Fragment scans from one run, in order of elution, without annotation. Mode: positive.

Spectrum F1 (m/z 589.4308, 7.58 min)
409.3484 1
547.3544 1
587.4166 2
589.4314 100

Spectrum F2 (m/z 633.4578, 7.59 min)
591.3815 2
631.4406 3
633.4584 100

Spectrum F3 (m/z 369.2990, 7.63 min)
93.0730 1
107.0875 1
109.1014 1
116.9890 1
147.1170 1
158.9968 1
159.1141 1
161.0668 1
177.0059 1
233.0680 1
245.0720 1
251.0829 1
277.0956 2
321.1242 1
345.2256 1
367.2701 1
369.2992 100

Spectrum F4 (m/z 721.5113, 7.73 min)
718.4756 1
719.4899 1
721.5113 100

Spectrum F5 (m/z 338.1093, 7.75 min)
81.0735 14
98.9753 85
107.0875 22
134.9957 28
145.1013 35
157.0995 14
158.9966 65
159.1190 20
177.0083 97
195.0227 17
215.0254 14
321.0992 22
336.1196 16
338.1074 100

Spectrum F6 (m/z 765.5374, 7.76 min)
337.1040 1
762.5049 1
762.5405 1
763.5067 1
765.5381 100

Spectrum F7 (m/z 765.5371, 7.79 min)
337.1053 2
355.2852 1
451.2691 11
452.2729 2
453.2751 1
762.5190 1
763.5081 2
765.5378 100

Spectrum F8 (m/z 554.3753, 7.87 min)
133.0858 1
175.1299 1
389.2571 1
551.3727 3
551.8673 1
552.3659 1
554.3752 100

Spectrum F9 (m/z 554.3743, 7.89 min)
117.0903 1
133.0875 1
177.1137 1
327.2083 1
389.2556 1
551.3723 3
551.8644 1
552.3607 1
554.3746 100

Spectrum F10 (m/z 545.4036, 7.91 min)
337.1040 1
389.2519 1
447.2947 1
542.3732 1
543.3492 1
543.3865 1
545.4044 100

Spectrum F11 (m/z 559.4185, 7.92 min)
261.1458 1
325.2185 1
411.3656 1
441.3172 1
501.3756 1
517.3284 1
555.8755 1
556.3853 4
557.2730 1
557.4026 10
559.4186 100

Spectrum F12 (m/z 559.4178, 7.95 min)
135.1170 1
137.1306 1
261.1199 1
261.1500 1
441.3191 2
502.3867 1
542.4150 1
555.8864 2
556.3911 8
556.8821 1
557.2839 1
557.3527 6
557.4009 15
557.8537 2
559.4155 100

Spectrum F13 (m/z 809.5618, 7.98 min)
337.1075 9
365.1321 2
383.3142 4
411.3600 2
449.3057 4
493.3350 5
495.2591 11
496.2602 4
805.5277 2
805.5673 4
806.5066 5
806.5629 5
807.0084 3
807.4237 2
807.5045 6
807.5557 8
808.0355 2
809.5623 100

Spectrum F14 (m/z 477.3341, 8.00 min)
89.0613 1
133.0882 2
135.1158 1
147.1166 1
251.0482 8
307.1111 8
308.1130 2
363.1714 5
364.1763 1
423.2015 2
438.3446 1
474.3427 2
475.3168 7
475.8176 1
477.3336 100

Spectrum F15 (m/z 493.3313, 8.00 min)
89.0605 2
119.0860 1
133.0863 3
211.0943 2
283.1769 1
307.1129 1
337.1169 1
383.1252 2
439.1948 5
440.2007 2
441.2196 2
449.3044 18
450.3090 8
467.3162 1
477.3229 1
490.3836 4
491.3349 24
493.3315 100

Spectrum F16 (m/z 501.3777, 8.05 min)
499.3515 1
501.3777 100

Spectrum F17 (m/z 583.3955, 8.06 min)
89.0601 3
133.0857 5
177.1132 2
267.1575 1
285.2818 1
371.2411 1
395.2084 1
557.3129 1
559.3361 1
567.4557 1
568.4505 1
580.3568 1
580.3891 1
580.8887 1
581.2937 1
581.3940 3
581.8654 1
583.3952 100

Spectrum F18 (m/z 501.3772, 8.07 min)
498.2751 1
499.3533 1
501.3775 100

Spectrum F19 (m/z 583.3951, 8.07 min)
89.0593 1
117.0906 1
133.0848 2
175.1335 1
177.1130 2
267.1562 1
567.4487 1
580.3842 2
580.8848 1
581.3893 2
583.3958 100

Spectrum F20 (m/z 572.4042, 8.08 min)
117.0912 35
159.1166 7
175.1328 16
233.1751 11
261.1090 35
313.1981 12
331.2050 13
337.1049 51
365.1365 21
389.2535 19
447.2921 29
487.3234 9
503.3201 9
505.3340 22
563.3744 20
569.4025 100
569.8655 21
570.4070 48

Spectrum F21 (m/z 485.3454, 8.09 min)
119.0854 2
121.0657 1
147.1228 2
355.2116 1
449.3041 10
467.3108 2
469.3329 2
471.3455 4
482.3322 2
482.3670 3
482.4044 1
483.3741 22
485.3466 100

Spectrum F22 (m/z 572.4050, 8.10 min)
117.0908 23
175.1330 19
233.1745 8
261.1096 20
313.1948 15
331.2107 8
337.1047 45
365.1366 15
389.2537 17
429.2823 7
447.2929 14
505.3355 14
545.3666 9
563.3787 12
564.3862 7
569.4035 100
569.8751 9
570.4072 44

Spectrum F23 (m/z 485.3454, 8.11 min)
161.1316 1
339.2669 2
383.3307 2
427.3268 1
449.3040 6
467.3203 1
471.3459 3
482.3299 2
482.3654 2
483.2530 1
483.3698 23
485.3468 100

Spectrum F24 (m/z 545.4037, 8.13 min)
149.1334 1
155.0695 1
165.0898 1
171.1018 1
201.1083 1
215.1288 1
233.0797 1
337.1058 7
338.1091 1
480.3545 1
542.3656 2
542.4107 3
543.3871 7
545.4032 100

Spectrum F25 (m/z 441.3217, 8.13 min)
95.0858 3
96.0869 3
109.1021 3
119.0852 4
133.1012 3
147.1138 3
183.1177 3
191.1052 3
203.1797 3
339.2245 3
340.2733 4
389.1768 3
423.3298 6
424.3287 4
438.3138 3
438.5087 3
439.3350 8
441.3211 100

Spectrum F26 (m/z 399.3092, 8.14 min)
179.0011 3
397.2941 30
399.3095 100

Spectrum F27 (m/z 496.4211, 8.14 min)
95.0845 12
97.1020 12
139.1158 9
161.1354 9
195.1268 8
261.1111 20
277.2117 14
385.1459 28
441.2138 88
442.2100 19
443.2202 10
443.3536 10
453.3361 9
479.3139 9
493.2603 13
493.3332 100
494.2775 9
494.3331 67

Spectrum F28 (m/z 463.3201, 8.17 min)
95.0859 3
123.1168 3
145.1014 3
460.3593 4
461.2296 2
461.3240 72
463.3186 100

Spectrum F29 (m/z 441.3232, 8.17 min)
95.0872 3
109.1014 2
135.1167 2
149.1342 2
157.1037 2
285.1866 2
315.0909 3
340.2756 4
423.3276 10
424.3280 3
439.3403 9
441.3201 100

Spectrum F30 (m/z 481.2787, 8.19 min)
425.2159 8
426.2275 4
439.3169 3
443.3202 4
443.3580 8
478.3256 3
478.4481 3
479.3000 16
479.3430 19
481.2766 100

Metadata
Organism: Homo sapiens
Instrument: impact
Study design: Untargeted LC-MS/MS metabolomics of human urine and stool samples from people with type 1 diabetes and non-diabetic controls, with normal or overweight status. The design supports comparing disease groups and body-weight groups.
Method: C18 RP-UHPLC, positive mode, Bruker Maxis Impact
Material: Stool
Data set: SEED - Disease-associated microbial species, for disease diagnosis and preventionof Type I diabetes
